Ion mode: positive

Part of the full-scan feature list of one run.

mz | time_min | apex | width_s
158.961 | 11.34 | 2.8e1 | 10
113.965 | 11.37 | 3.2e1 | 38
112.517 | 11.38 | 4.7e1 | 7
456.671 | 11.40 | 3.0e1 | 16
391.277 | 11.40 | 2.9e1 | 3
284.903 | 11.41 | 3.0e1 | 5
125.964 | 11.41 | 2.9e1 | 5
313.903 | 11.43 | 2.4e1 | 8
106.905 | 11.43 | 2.3e1 | 9
116.961 | 11.43 | 2.4e1 | 5
142.989 | 11.44 | 4.7e1 | 14
125.967 | 11.44 | 3.4e1 | 6
100.957 | 11.45 | 4.2e1 | 13
223.987 | 11.45 | 3.4e1 | 9
141.955 | 11.49 | 3.0e1 | 2
244.883 | 11.49 | 2.2e1 | 13
125.965 | 11.51 | 2.8e1 | 9
133.975 | 11.54 | 4.5e1 | 24
135.928 | 11.54 | 2.3e1 | 9
102.128 | 11.55 | 2.8e1 | 18
142.991 | 11.57 | 4.6e1 | 7
116.960 | 11.57 | 3.8e1 | 7
178.990 | 11.57 | 3.2e1 | 10
479.289 | 11.59 | 2.4e1 | 6
140.994 | 11.60 | 9.0e1 | 23
245.881 | 11.60 | 5.1e1 | 4
284.907 | 11.60 | 3.8e1 | 21
141.982 | 11.60 | 3.2e1 | 8
297.081 | 11.61 | 2.7e1 | 9
478.293 | 11.62 | 7.5e1 | 11
398.380 | 11.62 | 3.4e1 | 11
187.923 | 11.62 | 2.7e1 | 18
114.958 | 11.63 | 3.1e1 | 13
141.954 | 11.65 | 2.4e1 | 7
140.997 | 11.66 | 7.1e1 | 4
186.981 | 11.66 | 6.1e1 | 10
521.342 | 11.67 | 4.2e1 | 8
140.951 | 11.68 | 4.7e1 | 45
153.959 | 11.68 | 2.6e1 | 12
297.078 | 11.69 | 2.7e1 | 4
113.965 | 11.69 | 2.5e1 | 19
135.971 | 11.69 | 2.2e1 | 13
116.968 | 11.70 | 2.4e1 | 3
245.877 | 11.71 | 4.9e1 | 3
391.276 | 11.71 | 2.5e1 | 7
108.515 | 11.71 | 2.8e1 | 56
125.964 | 11.72 | 2.6e1 | 7
106.906 | 11.72 | 2.4e1 | 15
186.976 | 11.74 | 6.2e1 | 3
102.131 | 11.74 | 2.9e1 | 8
124.963 | 11.74 | 2.4e1 | 13
101.507 | 11.76 | 9.8e1 | 533
100.959 | 11.76 | 4.0e1 | 28
114.072 | 11.76 | 2.2e1 | 10
141.981 | 11.77 | 3.6e1 | 4
186.981 | 11.81 | 6.8e1 | 9
174.956 | 11.82 | 2.2e1 | 5
154.966 | 11.82 | 5.6e1 | 69
108.906 | 11.82 | 2.8e1 | 15
156.991 | 11.83 | 2.5e1 | 4
245.881 | 11.84 | 5.1e1 | 12
244.882 | 11.84 | 2.9e1 | 17
112.516 | 11.85 | 4.3e1 | 4
106.908 | 11.86 | 3.1e1 | 13
101.009 | 11.87 | 9.4e1 | 397
284.912 | 11.87 | 2.8e1 | 7
142.990 | 11.87 | 4.1e1 | 18
125.968 | 11.87 | 2.8e1 | 22
141.957 | 11.88 | 3.1e1 | 7
398.378 | 11.91 | 3.4e1 | 9
223.984 | 11.91 | 3.1e1 | 10
102.127 | 11.91 | 2.3e1 | 10
455.299 | 11.92 | 2.9e1 | 5
277.179 | 11.93 | 7.3e1 | 6
445.305 | 11.93 | 2.3e1 | 9
141.985 | 11.93 | 4.1e1 | 20
497.335 | 11.94 | 7.0e1 | 3
113.966 | 11.94 | 2.6e1 | 3
103.960 | 11.97 | 2.2e1 | 22
528.400 | 11.98 | 2.5e1 | 11
497.340 | 11.98 | 7.3e1 | 23
391.284 | 11.98 | 2.9e1 | 8
528.414 | 11.98 | 2.6e1 | 7
178.989 | 11.98 | 2.6e1 | 15
156.987 | 12.00 | 2.6e1 | 7
176.960 | 12.00 | 2.3e1 | 6
186.980 | 12.01 | 7.1e1 | 92
223.988 | 12.01 | 4.2e1 | 5
140.995 | 12.02 | 9.3e1 | 7
398.384 | 12.02 | 3.9e1 | 6
133.934 | 12.03 | 2.5e1 | 6
135.973 | 12.03 | 2.6e1 | 5
119.959 | 12.04 | 3.1e1 | 19
108.906 | 12.04 | 2.3e1 | 13
445.311 | 12.05 | 2.8e1 | 6
124.963 | 12.05 | 2.3e1 | 20
244.885 | 12.07 | 2.5e1 | 11
223.984 | 12.08 | 2.9e1 | 7
135.926 | 12.08 | 2.7e1 | 20
140.950 | 12.09 | 4.8e1 | 18
